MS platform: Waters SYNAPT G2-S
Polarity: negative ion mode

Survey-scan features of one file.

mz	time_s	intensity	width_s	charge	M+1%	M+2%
138.056	240	2.1e3	5	-	-	-
204.028	240	1.5e3	5	-	-	-
340.001	240	7.9e2	4	-	-	-
407.989	240	7.8e2	9	-	-	-
333.985	240	5.0e2	4	-	-	-
258.038	242	1.5e3	6	-	-	-
304.915	244	5.2e2	6	-	-	-
336.073	245	3.5e3	5	1	18	-
160.040	245	1.8e3	6	-	-	-
449.169	245	1.8e3	5	-	-	-
162.056	245	1.7e3	7	1	12	-
308.098	245	1.2e3	7	-	-	-
175.025	245	8.2e2	6	-	-	-
494.028	245	6.9e2	6	-	-	-
562.013	245	6.7e2	7	-	-	-
228.027	245	5.7e2	7	-	-	-
113.025	245	4.9e2	5	-	-	-
383.083	246	3.6e3	10	1	18	-
275.104	246	2.5e3	6	1	16	-
451.070	246	1.7e3	6	1	38	-
519.058	246	1.4e3	4	-	-	-
377.067	246	7.2e2	9	-	-	-
587.046	246	6.5e2	7	-	-	-
257.093	246	5.7e2	10	-	-	-
516.135	246	5.6e2	7	-	-	-
164.071	246	5.5e2	13	-	-	-
445.053	246	5.5e2	9	-	-	-
655.032	246	5.1e2	4	-	-	-
581.026	246	5.0e2	6	-	-	-
388.172	247	5.5e2	8	-	-	-
380.144	247	4.9e2	5	-	-	-
305.070	248	3.2e3	6	1	14	-
277.122	248	2.9e3	10	1	10	-
327.051	248	1.5e3	6	1	14	-
273.129	248	8.9e2	6	-	-	-
256.080	250	2.1e3	12	1	14	-
242.013	250	1.3e3	6	-	-	-
450.002	250	8.8e2	9	-	-	-
313.072	250	8.0e2	5	-	-	-
343.083	250	8.0e2	3	-	-	-
144.103	250	5.2e2	12	-	-	-
218.085	250	5.0e2	9	-	-	-
134.061	251	4.6e3	5	1	9	-
379.090	251	4.6e3	4	1	21	-
389.132	251	2.5e3	4	1	16	-
308.008	251	2.3e3	5	1	6	-
293.077	251	2.2e3	7	1	13	-
732.286	251	1.8e3	4	-	-	-
382.012	251	1.3e3	11	-	-	-
262.003	251	1.2e3	6	-	-	-
375.995	251	1.0e3	4	-	-	-
754.268	251	9.9e2	6	-	-	-
449.998	251	9.2e2	15	-	-	-
314.025	251	7.3e2	15	-	-	-
236.010	251	7.0e2	9	-	-	-
517.987	251	6.8e2	5	-	-	-
290.064	251	5.9e2	9	-	-	-
455.095	251	5.8e2	5	-	-	-
585.972	251	5.4e2	7	-	-	-
286.073	252	1.7e3	10	1	12	-
206.046	252	1.3e3	7	-	-	-
776.249	252	7.5e2	4	-	-	-
653.961	252	4.9e2	6	-	-	-
203.002	253	5.4e2	20	-	-	-
296.082	255	3.8e3	8	1	14	-
227.140	255	7.2e2	18	-	-	-
342.087	256	2.3e3	6	1	15	-
166.910	257	5.5e2	44	-	-	-
168.989	258	1.1e3	20	-	-	-
398.867	258	5.6e2	26	-	-	-
211.018	259	2.4e3	16	1	14	7
272.021	260	1.1e3	6	-	-	-
293.077	261	2.1e3	5	-	-	-
493.195	261	1.8e3	4	-	-	-
256.062	261	9.4e2	7	-	-	-
292.926	261	7.3e2	17	-	-	-
307.085	261	6.5e2	6	-	-	-
220.029	262	5.2e2	10	-	-	-
428.124	263	2.4e3	6	1	15	-
181.049	263	5.2e2	10	-	-	-
393.079	264	8.7e2	8	-	-	-
415.060	264	8.2e2	8	-	-	-
424.182	264	6.9e2	4	-	-	-
483.049	264	5.4e2	8	-	-	-
353.033	266	1.1e3	7	-	-	-
339.868	266	6.1e2	61	-	-	-
403.197	266	5.7e2	5	-	-	-
378.918	267	1.9e3	144	1	9	-
252.087	267	5.9e2	11	-	-	-
341.175	270	5.3e2	7	-	-	-
360.070	271	1.5e3	5	-	-	-
338.087	271	1.1e3	4	1	16	-
341.172	272	8.4e2	7	-	-	-
337.038	272	6.3e2	9	-	-	-
224.938	273	9.4e2	123	-	-	-
243.880	273	7.9e2	16	-	-	-
518.869	273	7.0e2	34	-	-	-
733.290	273	6.9e2	5	-	-	-
188.075	274	2.2e3	6	-	-	-
392.037	274	1.4e3	6	-	-	-
